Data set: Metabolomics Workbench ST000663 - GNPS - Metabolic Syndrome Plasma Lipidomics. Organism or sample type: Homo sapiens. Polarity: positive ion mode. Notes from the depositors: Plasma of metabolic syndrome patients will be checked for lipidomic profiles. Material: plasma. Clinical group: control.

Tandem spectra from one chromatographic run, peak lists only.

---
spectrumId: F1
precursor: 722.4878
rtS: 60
mass: [89.060, 133.085, 177.111, 219.119, 221.133, 309.193, 317.235, 353.222, 421.203, 422.201, 423.216, 424.155, 437.190, 511.344, 559.163, 602.245, 662.278, 705.461, 705.510, 722.498]
height: [62, 90, 51, 36, 57, 34, 26, 9, 10, 20, 76, 89, 10, 33, 11, 24, 166, 180, 90, 999]

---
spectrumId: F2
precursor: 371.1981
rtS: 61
mass: [59.064, 85.068, 98.976, 117.068, 119.085, 121.102, 133.061, 142.078, 143.084, 144.093, 145.103, 145.115, 157.100, 159.000, 159.115, 175.015, 185.134, 194.069, 203.142, 221.147, 231.075, 259.070, 259.094, 268.253, 268.264, 280.107, 315.134, 352.996, 353.185, 354.168, 354.212, 371.196]
height: [109, 16, 17, 23, 68, 19, 49, 49, 46, 15, 39, 15, 181, 21, 29, 294, 176, 18, 95, 38, 101, 85, 41, 19, 68, 64, 673, 32, 24, 64, 48, 999]

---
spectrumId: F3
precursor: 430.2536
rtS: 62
mass: [69.035, 83.050, 88.111, 111.044, 115.056, 119.087, 120.087, 133.064, 133.100, 135.080, 251.125, 256.964, 279.122, 385.194, 395.188, 413.195, 413.232, 413.279]
height: [36, 31, 414, 27, 28, 139, 56, 999, 33, 30, 313, 23, 722, 67, 256, 931, 35, 35]

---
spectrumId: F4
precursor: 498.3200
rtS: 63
mass: [102.127, 195.036, 195.044, 369.194, 372.972, 378.062, 425.105, 425.119, 438.187, 438.205, 463.321, 480.404, 481.173, 481.341]
height: [957, 184, 28, 114, 344, 77, 354, 109, 193, 41, 170, 43, 999, 43]

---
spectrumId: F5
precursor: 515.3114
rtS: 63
mass: [59.063, 83.054, 100.111, 101.116, 119.029, 119.082, 119.087, 135.079, 263.122, 453.163, 455.275, 497.306, 515.308]
height: [215, 8, 47, 14, 27, 11, 25, 15, 14, 32, 18, 14, 999]

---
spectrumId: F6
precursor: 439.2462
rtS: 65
mass: [88.111, 119.087, 123.082, 129.056, 133.064, 133.081, 135.078, 171.105, 214.953, 223.174, 232.227, 239.155, 256.963, 256.997, 258.950, 261.109, 261.118, 274.948, 274.970, 276.980, 318.961, 318.979, 332.947, 334.956, 336.979, 379.011, 379.031, 379.173, 385.311, 421.231, 422.340, 422.362, 439.244]
height: [337, 992, 35, 125, 278, 127, 152, 82, 749, 47, 24, 97, 626, 67, 152, 411, 85, 52, 334, 78, 84, 225, 86, 29, 29, 214, 31, 31, 123, 129, 183, 97, 999]

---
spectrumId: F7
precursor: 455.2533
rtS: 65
mass: [59.063, 133.067, 274.929, 274.988, 330.926, 337.195, 455.252]
height: [662, 25, 49, 49, 40, 67, 999]

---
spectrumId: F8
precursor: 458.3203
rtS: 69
mass: [57.076, 71.085, 71.091, 87.047, 89.065, 119.087, 121.066, 123.119, 127.148, 133.065, 133.084, 133.095, 161.130, 162.135, 163.116, 165.089, 177.109, 184.078, 195.123, 247.204, 279.120, 291.234, 337.208, 377.341, 387.323, 397.199, 405.360, 423.344, 441.197, 441.224, 441.335, 441.357, 449.803, 458.319]
height: [38, 38, 25, 37, 28, 454, 69, 44, 67, 144, 23, 35, 76, 38, 25, 51, 53, 54, 28, 63, 33, 51, 137, 271, 59, 156, 160, 226, 42, 999, 42, 126, 352, 572]

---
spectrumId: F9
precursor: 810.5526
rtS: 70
mass: [263.126, 397.199, 414.224, 793.526, 810.553]
height: [127, 999, 51, 89, 781]

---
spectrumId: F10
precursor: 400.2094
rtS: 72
mass: [83.051, 99.046, 103.027, 107.086, 108.087, 119.083, 119.092, 120.090, 120.101, 133.065, 134.068, 135.084, 136.083, 208.102, 233.114, 237.165, 249.106, 265.133, 383.183, 400.209]
height: [104, 76, 77, 29, 79, 41, 62, 42, 62, 736, 66, 110, 33, 192, 717, 29, 315, 139, 295, 999]

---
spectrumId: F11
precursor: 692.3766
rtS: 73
mass: [119.087, 135.084, 149.022, 205.084, 207.103, 263.127, 279.158, 296.184, 397.198, 414.234, 692.376]
height: [40, 23, 320, 239, 48, 240, 967, 46, 999, 42, 48]

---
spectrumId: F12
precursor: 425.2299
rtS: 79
mass: [59.069, 99.041, 133.065, 233.126, 260.991, 291.141, 291.159]
height: [77, 33, 999, 204, 108, 57, 228]

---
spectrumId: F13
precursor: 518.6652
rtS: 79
mass: [76.074, 86.096, 104.108, 119.081, 125.002, 135.077, 146.978, 184.073, 281.137, 415.210, 427.207, 455.178, 473.196, 483.351, 487.774, 501.400]
height: [40, 85, 548, 150, 154, 53, 222, 999, 307, 373, 189, 482, 598, 403, 506, 513]

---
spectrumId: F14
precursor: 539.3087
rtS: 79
mass: [71.076, 86.099, 104.109, 184.074, 240.102, 319.197, 337.280, 443.180, 455.186, 473.188, 473.208, 502.326, 509.767, 539.309]
height: [13, 23, 155, 54, 30, 68, 98, 8, 106, 17, 8, 147, 148, 999]

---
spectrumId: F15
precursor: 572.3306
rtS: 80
mass: [86.098, 184.072, 572.331]
height: [14, 558, 999]

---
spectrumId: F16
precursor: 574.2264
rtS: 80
mass: [86.098, 104.105, 135.021, 176.009, 184.075, 204.034, 204.047, 222.054, 228.054, 368.069, 542.322, 574.231]
height: [7, 15, 13, 220, 40, 11, 58, 11, 33, 198, 103, 999]

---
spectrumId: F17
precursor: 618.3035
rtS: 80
mass: [104.109, 162.946, 282.037, 296.055, 319.192, 337.205, 399.150, 439.188, 443.193, 455.183, 457.206, 473.182, 473.199, 499.210, 502.260, 506.733, 520.335, 558.282, 618.302]
height: [60, 10, 8, 11, 72, 19, 6, 14, 24, 51, 7, 7, 12, 46, 110, 16, 12, 249, 999]

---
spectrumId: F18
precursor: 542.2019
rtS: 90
mass: [104.117, 146.982, 147.120, 159.079, 215.143, 223.051, 241.061, 271.200, 279.110, 297.124, 308.004, 326.015, 335.175, 337.276, 354.037, 361.102, 430.072, 430.089, 483.244, 483.271, 486.141, 542.204]
height: [7, 28, 8, 25, 48, 97, 15, 59, 47, 86, 6, 12, 30, 6, 37, 25, 10, 27, 176, 51, 226, 999]

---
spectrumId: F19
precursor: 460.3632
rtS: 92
mass: [71.086, 89.060, 121.064, 122.067, 133.085, 134.090, 135.094, 165.090, 166.094, 167.095, 178.115, 209.114, 210.121, 211.121, 247.204, 248.208, 249.212, 272.162, 292.237, 293.235, 315.181, 316.183, 317.187, 442.327, 443.323]
height: [25, 34, 71, 38, 41, 45, 42, 52, 57, 45, 30, 31, 33, 24, 31, 46, 39, 38, 43, 68, 73, 252, 339, 59, 999]

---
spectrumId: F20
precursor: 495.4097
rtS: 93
mass: [184.072, 259.134, 431.375, 441.374, 453.244, 477.313, 478.325, 478.345]
height: [999, 101, 389, 525, 399, 546, 683, 410]

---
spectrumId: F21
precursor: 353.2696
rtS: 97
mass: [119.084, 121.066, 203.144, 227.122, 293.177, 294.145, 311.189, 353.270]
height: [52, 39, 102, 179, 999, 82, 210, 145]

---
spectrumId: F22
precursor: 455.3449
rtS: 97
mass: [59.061, 314.277, 437.277, 455.343]
height: [202, 446, 164, 999]

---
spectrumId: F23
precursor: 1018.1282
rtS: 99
mass: [104.107, 184.071, 478.328, 496.337, 497.335, 510.354, 518.321, 522.351, 536.363, 625.453, 770.454, 941.483, 991.674, 1014.428, 1014.831, 1018.128]
height: [12, 65, 22, 170, 35, 11, 9, 110, 10, 7, 10, 6, 7, 6, 10, 999]

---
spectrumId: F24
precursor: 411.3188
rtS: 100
mass: [59.063, 133.058, 149.022, 150.024, 184.070, 221.119, 277.141, 293.176, 311.186, 327.068, 351.223, 355.258, 394.234, 394.260, 411.319]
height: [643, 22, 213, 155, 26, 43, 32, 83, 68, 53, 291, 73, 135, 77, 999]

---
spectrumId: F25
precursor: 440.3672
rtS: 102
mass: [88.114, 119.085, 149.023, 162.133, 216.995, 234.907, 306.178, 310.999, 327.192, 367.063, 377.335, 387.318, 387.341, 405.264, 405.328, 423.123, 423.276, 423.342]
height: [465, 57, 123, 33, 51, 53, 30, 541, 109, 999, 67, 45, 96, 52, 35, 877, 53, 36]

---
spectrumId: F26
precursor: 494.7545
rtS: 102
mass: [86.095, 88.112, 104.110, 117.012, 129.066, 133.091, 136.932, 147.119, 151.100, 165.029, 183.039, 184.071, 228.989, 229.004, 379.105, 413.341, 431.180, 435.168, 440.357, 449.193, 459.333, 459.352, 459.377, 463.755, 476.397, 477.176, 477.211, 477.352, 477.378, 478.330, 485.283]
height: [36, 44, 159, 116, 24, 25, 84, 52, 26, 179, 285, 271, 103, 665, 104, 22, 89, 999, 45, 23, 69, 130, 46, 92, 78, 70, 718, 94, 94, 156, 94]

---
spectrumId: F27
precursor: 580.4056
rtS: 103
mass: [104.109, 184.073, 497.093, 504.342, 522.354, 580.401]
height: [32, 189, 22, 63, 999, 92]

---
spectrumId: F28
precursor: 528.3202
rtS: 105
mass: [104.108, 161.018, 240.100, 289.277, 339.291, 345.296, 387.291, 425.261, 431.185, 457.200, 469.288, 478.268, 478.329, 498.783, 504.338, 510.294, 528.321]
height: [162, 63, 29, 21, 126, 36, 44, 127, 21, 33, 999, 21, 37, 63, 61, 32, 672]

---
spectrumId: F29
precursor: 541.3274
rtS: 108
mass: [86.100, 104.107, 162.948, 184.074, 236.988, 240.100, 316.945, 321.210, 339.223, 339.289, 445.269, 457.184, 457.209, 458.146, 475.209, 500.208, 501.228, 502.792, 504.280, 504.344, 505.417, 506.421, 511.793, 523.355, 523.418, 539.576, 541.326]
height: [9, 74, 15, 24, 6, 10, 6, 25, 13, 28, 5, 6, 31, 6, 12, 14, 16, 7, 25, 163, 14, 6, 58, 8, 8, 10, 999]

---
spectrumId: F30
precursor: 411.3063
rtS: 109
mass: [57.073, 71.091, 119.080, 121.063, 133.061, 135.085, 147.077, 149.024, 149.094, 150.030, 207.102, 245.020, 271.152, 334.160, 351.192, 394.208]
height: [199, 56, 288, 174, 91, 138, 144, 999, 387, 679, 228, 124, 456, 72, 618, 236]

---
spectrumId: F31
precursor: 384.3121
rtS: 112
mass: [57.073, 71.088, 85.102, 89.061, 119.084, 121.065, 123.113, 133.065, 133.086, 139.078, 147.079, 163.117, 165.091, 171.117, 227.127, 334.165, 349.261, 349.323, 367.279, 367.296, 384.318]
height: [35, 46, 66, 47, 24, 204, 20, 23, 77, 38, 26, 20, 230, 28, 999, 29, 27, 27, 108, 28, 903]

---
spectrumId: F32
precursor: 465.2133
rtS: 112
mass: [119.087, 131.085, 145.097, 147.014, 147.034, 167.061, 195.041, 197.073, 213.051, 219.118, 220.122, 223.146, 225.066, 235.148, 237.152, 237.165, 259.008, 259.025, 281.107, 299.119, 313.123, 313.135, 330.096, 331.142, 345.202, 409.117, 447.341, 448.352]
height: [147, 41, 22, 22, 37, 89, 75, 104, 120, 41, 411, 89, 69, 999, 40, 206, 168, 54, 110, 106, 40, 81, 25, 425, 26, 56, 71, 32]

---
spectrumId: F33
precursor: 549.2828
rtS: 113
mass: [59.062, 104.108, 119.082, 151.925, 183.036, 184.074, 185.078, 324.285, 401.205, 403.265, 435.159, 489.163, 504.334, 530.355, 532.255, 549.280]
height: [267, 80, 19, 16, 6, 231, 68, 15, 26, 9, 57, 28, 58, 49, 10, 999]

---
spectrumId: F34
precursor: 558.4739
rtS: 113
mass: [109.102, 111.116, 119.086, 123.116, 125.133, 127.112, 133.100, 141.125, 147.116, 155.141, 161.132, 163.148, 165.124, 173.115, 175.147, 179.142, 189.162, 193.158, 207.176, 225.186, 245.225, 253.252, 261.206, 263.237, 281.245, 299.256, 317.265, 417.297, 442.182, 445.413, 469.399, 487.416, 505.424, 523.431, 541.437, 558.470]
height: [28, 37, 38, 28, 34, 66, 42, 35, 42, 32, 65, 39, 29, 28, 30, 56, 90, 52, 104, 67, 116, 38, 56, 171, 999, 569, 548, 457, 36, 33, 48, 53, 182, 401, 223, 248]

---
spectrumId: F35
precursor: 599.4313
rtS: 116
mass: [219.172, 319.192, 337.202, 346.175, 364.182, 435.173, 470.222, 479.194, 526.281, 599.429]
height: [31, 999, 207, 27, 33, 26, 55, 21, 67, 523]

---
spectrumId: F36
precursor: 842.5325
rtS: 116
mass: [302.309, 510.361, 511.352, 530.224, 530.243, 559.244, 561.779, 562.276, 562.311, 615.442, 615.498, 691.932, 702.414, 782.451, 782.491, 783.444, 806.490, 825.384, 842.544]
height: [26, 375, 102, 312, 69, 178, 60, 357, 36, 262, 75, 79, 80, 42, 169, 169, 43, 130, 999]

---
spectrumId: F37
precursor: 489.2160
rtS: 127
mass: [129.010, 147.021, 159.081, 175.016, 215.141, 223.051, 241.060, 244.999, 279.117, 321.026, 335.187, 377.089, 431.770, 433.149, 489.213]
height: [26, 178, 24, 62, 23, 36, 54, 43, 21, 492, 22, 981, 33, 999, 511]

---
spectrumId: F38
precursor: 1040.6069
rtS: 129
mass: [508.376, 509.377, 510.351, 532.275, 533.275, 534.277, 535.296, 550.299, 551.299, 928.214, 1040.611]
height: [83, 121, 999, 33, 50, 57, 33, 26, 27, 37, 136]

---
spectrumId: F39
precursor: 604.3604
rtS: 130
mass: [74.098, 116.142, 119.089, 397.199, 446.265, 464.307, 531.279, 604.359]
height: [60, 19, 39, 24, 38, 108, 106, 999]

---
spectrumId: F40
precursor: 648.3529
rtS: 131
mass: [117.109, 118.086, 119.080, 184.071, 468.166, 531.114, 531.281, 532.116, 532.134, 588.171, 588.190, 588.240, 588.318, 588.394, 588.416, 606.205, 648.347]
height: [28, 999, 38, 120, 113, 40, 94, 188, 100, 208, 106, 85, 85, 176, 85, 43, 251]
